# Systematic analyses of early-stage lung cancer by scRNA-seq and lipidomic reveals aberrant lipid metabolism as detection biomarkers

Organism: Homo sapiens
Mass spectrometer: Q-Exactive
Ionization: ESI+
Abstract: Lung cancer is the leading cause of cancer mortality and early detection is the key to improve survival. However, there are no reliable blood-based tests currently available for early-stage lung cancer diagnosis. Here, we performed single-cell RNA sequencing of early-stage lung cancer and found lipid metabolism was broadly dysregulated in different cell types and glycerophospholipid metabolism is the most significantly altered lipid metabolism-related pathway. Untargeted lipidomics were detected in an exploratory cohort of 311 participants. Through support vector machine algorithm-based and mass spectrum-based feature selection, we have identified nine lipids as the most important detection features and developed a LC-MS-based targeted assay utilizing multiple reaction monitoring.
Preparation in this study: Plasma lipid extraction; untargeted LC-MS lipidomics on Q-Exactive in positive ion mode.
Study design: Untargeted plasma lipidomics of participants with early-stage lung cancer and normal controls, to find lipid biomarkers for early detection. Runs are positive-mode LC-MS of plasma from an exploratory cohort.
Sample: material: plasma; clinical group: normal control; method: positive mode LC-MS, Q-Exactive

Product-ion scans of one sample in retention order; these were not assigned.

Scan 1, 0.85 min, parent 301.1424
75.9009: 9, 91.9301: 21, 93.0575: 14, 102.0920: 37, 106.0659: 75, 301.1425: 999

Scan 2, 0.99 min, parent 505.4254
59.0614: 999, 68.0692: 22, 91.9318: 35, 102.1284: 48, 141.0053: 27, 158.8981: 24, 321.3304: 25, 361.0402: 31, 464.3876: 30, 505.4244: 440

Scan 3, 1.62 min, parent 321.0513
55.0552: 53, 59.0614: 21, 71.0501: 86, 82.9901: 46, 83.0500: 478, 97.0058: 78, 101.0605: 29, 113.0005: 209, 119.0709: 38, 127.0160: 206, 165.0317: 213, 179.0477: 35, 183.0423: 72, 195.0424: 999, 196.0459: 50, 197.0585: 32, 201.0529: 59, 203.0823: 24, 215.0688: 48, 229.0032: 31, 261.0301: 22, 279.0403: 44, 321.0509: 356

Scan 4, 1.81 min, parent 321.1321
59.0614: 15, 71.0501: 15, 82.9900: 8, 83.0500: 62, 97.0056: 11, 101.0602: 7, 113.0006: 22, 127.0161: 53, 128.0716: 6, 165.0318: 24, 183.0428: 14, 187.0582: 8, 195.0424: 108, 201.0531: 11, 279.0395: 9, 321.1320: 999

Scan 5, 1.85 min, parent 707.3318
59.0612: 51, 88.1128: 32, 91.9317: 29, 152.0712: 45, 194.0823: 42, 253.0957: 33, 373.1393: 234, 388.1642: 200, 389.1694: 35, 403.1878: 999, 404.1930: 134, 492.2154: 177, 508.2104: 30, 524.2411: 193, 525.2426: 36, 555.2621: 68, 556.2682: 70, 611.2520: 67

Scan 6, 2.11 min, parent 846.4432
69.0344: 58, 107.0863: 104, 111.0447: 25, 119.0862: 999, 120.0895: 48, 129.0552: 30, 135.0810: 328, 147.0658: 21, 281.1392: 37, 415.2129: 287, 416.2167: 40

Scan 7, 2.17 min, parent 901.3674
437.1951: 250, 438.1980: 52, 487.1640: 999, 488.1675: 139

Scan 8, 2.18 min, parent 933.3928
189.0314: 32, 323.1393: 23, 437.1951: 81, 438.1979: 40, 487.1635: 34, 517.1746: 255, 518.1783: 256, 519.1896: 999, 520.1933: 143

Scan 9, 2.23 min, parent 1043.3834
91.9309: 23, 127.0161: 45, 189.0316: 24, 195.0426: 22, 517.1747: 999, 518.1781: 131, 549.2009: 754, 550.2043: 116

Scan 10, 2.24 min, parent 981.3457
487.1640: 462, 488.1674: 75, 517.1750: 999, 518.1790: 182, 519.1894: 36

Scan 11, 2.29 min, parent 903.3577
91.9317: 73, 268.1793: 22, 409.1768: 109, 450.4292: 20, 487.1626: 122, 488.1668: 22, 517.1746: 999, 517.2408: 21, 517.2536: 26, 518.1780: 154

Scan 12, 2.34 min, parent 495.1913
55.0218: 25, 55.0553: 43, 57.0707: 34, 59.0611: 28, 71.0502: 47, 83.0500: 433, 84.0532: 23, 113.0005: 186, 165.0318: 191, 181.0264: 51, 189.0318: 205, 195.0424: 999, 196.0465: 43, 241.0626: 24, 245.0944: 42, 369.1833: 23, 439.1297: 297, 440.1331: 43, 495.1928: 489

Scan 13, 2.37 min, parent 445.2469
59.0614: 999, 83.0500: 176, 119.0860: 46, 129.0552: 37, 159.0656: 35, 175.0161: 65, 333.0750: 31, 389.1372: 180, 390.1403: 27

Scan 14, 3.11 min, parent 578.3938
59.0614: 34, 60.0815: 31, 86.0973: 138, 91.9299: 37, 104.1077: 38, 125.0005: 64, 184.0741: 999, 185.0772: 26, 520.3421: 224, 521.3474: 48

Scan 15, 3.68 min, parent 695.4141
59.0614: 789, 91.9289: 244, 91.9343: 69, 139.0150: 56, 344.0448: 65, 443.2388: 67, 695.4165: 999

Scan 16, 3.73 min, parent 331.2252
59.0612: 44, 60.0521: 26, 91.9280: 57, 119.0491: 23, 167.1464: 26, 331.2256: 999

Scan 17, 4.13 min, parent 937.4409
91.9278: 42, 91.9337: 69, 104.1078: 28, 301.1422: 926, 302.1448: 89, 330.7488: 22, 458.3572: 23, 659.2894: 999, 660.2932: 258, 781.3307: 23

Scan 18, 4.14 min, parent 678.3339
57.0709: 167, 83.0501: 252, 91.0552: 40, 141.0704: 39, 147.1174: 247, 151.0162: 32, 159.0809: 35, 161.1333: 20, 163.0159: 33, 169.0763: 24, 175.0163: 42, 227.0475: 44, 239.0475: 92, 295.1097: 24, 337.0247: 585, 338.0283: 38, 393.0876: 277, 394.0905: 28, 413.0581: 24, 469.1195: 136, 525.1827: 471, 526.1862: 74, 581.2451: 748, 582.2487: 159, 637.3076: 999, 638.3110: 255

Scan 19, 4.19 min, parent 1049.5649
91.9297: 51, 91.9347: 47, 301.1414: 104, 400.0609: 47, 413.2674: 999, 414.2693: 194, 527.1569: 53, 659.2899: 825, 660.2908: 68, 755.7335: 51

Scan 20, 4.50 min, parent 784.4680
59.0613: 44, 74.0973: 32, 91.9321: 151, 95.9581: 21, 116.0825: 34, 116.1441: 999, 117.1474: 31, 181.8065: 20, 184.0740: 101, 500.1368: 29

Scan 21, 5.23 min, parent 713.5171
57.0709: 13, 59.0614: 469, 60.0646: 19, 73.0292: 19, 89.0606: 12, 91.9322: 46, 99.0268: 21, 102.1277: 10, 119.0864: 12, 163.0156: 17, 184.0736: 18, 260.9771: 10, 301.2128: 173, 329.0999: 11, 400.2498: 16, 401.2460: 124, 435.2905: 91, 475.2850: 42, 566.7113: 13, 651.9794: 12, 652.3224: 13, 653.2798: 17, 684.8678: 13, 713.5139: 999

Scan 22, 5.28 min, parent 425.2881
59.0612: 39, 88.1129: 999, 89.1162: 91, 91.9319: 32, 313.2745: 37, 425.2887: 940

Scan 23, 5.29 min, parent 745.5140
59.0614: 522, 73.0293: 34, 89.0605: 26, 131.0024: 35, 149.0126: 29, 184.0745: 38, 295.1935: 193, 313.2059: 999, 314.2098: 76, 331.2168: 562, 332.2191: 27, 369.2331: 98, 387.2437: 106, 388.2454: 25, 415.2380: 514, 416.2408: 77, 607.4622: 66, 625.4770: 31

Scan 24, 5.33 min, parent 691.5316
59.0613: 22, 91.9331: 38, 94.0128: 25, 145.8429: 24, 174.1618: 21, 284.0087: 25, 301.1428: 32, 311.7932: 25, 413.2674: 41, 453.3031: 29, 691.5306: 999

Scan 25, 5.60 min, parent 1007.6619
86.0973: 250, 91.9322: 547, 184.0741: 999, 319.0659: 71, 449.7784: 55, 456.5288: 55, 534.0686: 54

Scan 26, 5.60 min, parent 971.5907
86.0974: 52, 91.9297: 62, 107.9497: 16, 107.9561: 30, 108.0674: 18, 184.0741: 163, 190.1756: 15, 299.1627: 16, 301.1787: 20, 369.2081: 64, 385.2020: 26, 443.2434: 58, 529.2831: 77, 564.0612: 17, 573.2806: 15, 652.8754: 15, 693.4001: 55, 719.4132: 27, 756.7778: 15, 902.7749: 20, 971.5899: 999

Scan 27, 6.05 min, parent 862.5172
60.0818: 27, 80.9488: 23, 86.0972: 174, 91.9325: 29, 125.0002: 141, 184.0739: 999, 190.0485: 24, 230.9247: 26, 395.9342: 25, 400.2334: 28, 525.0213: 26, 711.8600: 31, 862.5144: 101

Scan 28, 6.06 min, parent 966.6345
86.0968: 76, 91.9304: 164, 124.9997: 35, 163.0393: 508, 163.1121: 152, 184.0743: 280, 203.1075: 205, 219.1021: 999, 219.1745: 139, 220.1058: 66, 259.1699: 989, 260.1734: 152, 430.1527: 39, 486.2271: 49, 504.2368: 48, 745.4062: 44, 964.8936: 38

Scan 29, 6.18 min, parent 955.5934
72.9275: 21, 86.0974: 205, 91.9315: 60, 125.0004: 139, 184.0741: 999, 219.1754: 94, 239.8823: 27, 400.0100: 29, 422.8512: 36, 589.4976: 30, 936.5352: 31, 955.5961: 408

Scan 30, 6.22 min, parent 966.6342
91.9289: 52, 184.0737: 52, 188.0836: 25, 203.1077: 179, 219.1019: 35, 219.1752: 74, 259.1701: 999, 260.1731: 104, 841.5215: 27

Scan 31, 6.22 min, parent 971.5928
86.0973: 182, 90.9782: 23, 91.9306: 96, 107.9555: 26, 125.0004: 134, 184.0740: 999, 185.0771: 34, 219.1742: 47, 301.1776: 117, 331.8011: 27, 369.2039: 121, 502.1751: 28, 677.3859: 29, 703.4230: 39, 734.4343: 36, 896.5322: 46, 938.5894: 237, 939.6063: 54, 971.5864: 799

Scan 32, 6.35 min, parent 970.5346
72.9870: 25, 86.0973: 212, 91.9309: 30, 104.1076: 27, 125.0001: 137, 184.0741: 999, 185.0768: 44, 219.1739: 27, 444.5418: 23, 888.7200: 28, 970.5368: 172

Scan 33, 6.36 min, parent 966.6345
86.0971: 59, 91.9303: 46, 167.1131: 34, 184.0741: 390, 203.1074: 211, 219.1017: 80, 219.1759: 53, 259.1700: 999, 260.1730: 67, 296.0282: 37, 297.2198: 35, 300.3582: 36

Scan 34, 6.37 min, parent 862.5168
60.0816: 21, 86.0974: 166, 125.0006: 98, 184.0742: 999, 862.5166: 136

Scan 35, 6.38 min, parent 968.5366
86.0973: 192, 87.1001: 26, 91.9318: 40, 108.1282: 22, 125.0004: 79, 184.0742: 999, 185.0788: 26, 207.0868: 22, 259.1700: 123, 260.1731: 39, 531.8521: 24, 816.6094: 27, 968.5356: 223

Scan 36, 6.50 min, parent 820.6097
60.0815: 24, 86.0973: 179, 91.9313: 115, 104.1076: 32, 125.0003: 123, 144.9485: 23, 184.0740: 999, 185.0771: 24, 774.9479: 26, 802.5959: 40, 803.5999: 30

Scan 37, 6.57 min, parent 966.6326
86.0973: 125, 91.9276: 22, 91.9337: 38, 125.0003: 54, 163.0395: 122, 163.1120: 34, 184.0740: 566, 203.1075: 189, 219.1020: 199, 219.1745: 80, 259.1699: 999, 260.1738: 123

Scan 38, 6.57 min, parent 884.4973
61.9496: 24, 67.9734: 22, 71.0739: 24, 81.0706: 40, 86.0973: 572, 91.9311: 205, 95.0865: 44, 125.0001: 57, 133.1016: 33, 146.9824: 292, 162.9368: 32, 184.0741: 999, 320.6646: 33, 376.4207: 37, 522.6864: 33, 605.3341: 34, 611.4662: 245, 612.4677: 54, 629.4787: 545, 630.4828: 240, 665.4534: 59, 789.4438: 42, 825.4200: 58, 848.5186: 61, 884.4890: 512

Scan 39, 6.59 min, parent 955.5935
86.0973: 194, 125.0004: 122, 184.0740: 924, 185.0773: 51, 219.1745: 80, 259.1703: 27, 301.1782: 47, 369.2050: 69, 443.2452: 37, 677.4061: 55, 703.4252: 27, 955.5955: 999

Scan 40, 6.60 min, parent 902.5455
86.0973: 196, 125.0003: 111, 184.0741: 999, 185.0770: 41, 902.5498: 91

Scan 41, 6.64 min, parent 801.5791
131.0023: 26, 184.0741: 34, 323.2263: 291, 324.2300: 27, 341.2375: 999, 342.2411: 111, 359.2480: 286, 360.2509: 42, 364.2543: 27, 397.2640: 76, 415.2733: 80, 443.2690: 439, 444.2722: 60, 663.5212: 33, 681.5320: 33, 755.5738: 49

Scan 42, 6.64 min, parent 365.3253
63.0426: 11, 70.9658: 6, 73.9619: 7, 81.0530: 40, 88.1128: 48, 91.9287: 26, 91.9340: 13, 99.0635: 113, 154.8548: 9, 259.7514: 9, 281.1595: 7, 347.3134: 12, 365.3249: 999

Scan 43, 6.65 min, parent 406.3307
81.0530: 24, 99.0636: 126, 360.3245: 51, 364.3251: 27, 365.3251: 999, 366.3284: 188, 406.3310: 170

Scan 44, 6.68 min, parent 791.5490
86.0971: 35, 149.0124: 34, 184.0741: 173, 323.2261: 280, 324.2297: 35, 341.2374: 999, 342.2401: 103, 359.2480: 296, 360.2511: 28, 364.2520: 23, 397.2636: 67, 415.2746: 123, 433.2391: 81, 663.5263: 65, 681.5380: 69, 755.5747: 81, 756.5674: 25, 791.5410: 28

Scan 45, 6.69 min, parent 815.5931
56.9658: 25, 91.9285: 20, 184.0742: 116, 323.2265: 277, 341.2376: 999, 342.2410: 107, 359.2480: 302, 360.2510: 36, 397.2646: 70, 415.2762: 63, 457.2852: 507, 458.2877: 63, 663.5284: 24, 681.5314: 28

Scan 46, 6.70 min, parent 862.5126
86.0973: 224, 91.9290: 26, 104.1075: 20, 125.0005: 91, 184.0741: 999, 185.0779: 25, 862.5143: 110

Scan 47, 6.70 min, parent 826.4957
64.0927: 38, 86.0971: 209, 88.9983: 319, 91.9288: 319, 184.0744: 560, 206.9364: 46, 271.1125: 45, 329.2437: 999, 330.2472: 83, 356.0126: 46, 432.1924: 232, 447.7792: 49, 450.1999: 63, 472.1233: 50, 476.2195: 92, 606.0928: 52, 757.7366: 48, 826.5056: 971

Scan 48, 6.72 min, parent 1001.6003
86.0974: 20, 184.0741: 71, 203.1077: 26, 259.1700: 127, 260.1736: 21, 381.2988: 26, 643.2944: 999, 644.2980: 243

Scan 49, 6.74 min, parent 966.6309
86.0974: 221, 91.9325: 56, 125.0005: 141, 163.0396: 110, 163.1125: 41, 184.0741: 999, 185.0772: 45, 203.1075: 157, 219.1022: 215, 219.1746: 97, 259.1701: 773, 260.1728: 87, 930.5385: 51

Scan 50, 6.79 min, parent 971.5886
86.0972: 268, 91.9324: 116, 107.9557: 21, 125.0003: 144, 184.0741: 999, 219.1749: 82, 301.1785: 35, 369.2039: 72, 413.2295: 23, 443.2393: 22, 703.4188: 30, 857.4330: 55, 858.4480: 34, 869.5109: 34, 895.5200: 20, 896.5135: 62, 897.5144: 314, 898.5244: 140, 915.5208: 55, 938.5951: 152, 939.5785: 65, 971.5875: 481

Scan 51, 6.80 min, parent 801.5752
59.0612: 89, 71.0861: 20, 91.9296: 137, 131.0029: 24, 182.1916: 29, 184.0742: 124, 323.2256: 246, 324.2289: 25, 341.2375: 999, 342.2408: 81, 359.2473: 278, 397.2652: 86, 415.2753: 32, 443.2701: 452, 444.2695: 81, 465.6571: 25, 681.5369: 24, 755.5711: 26
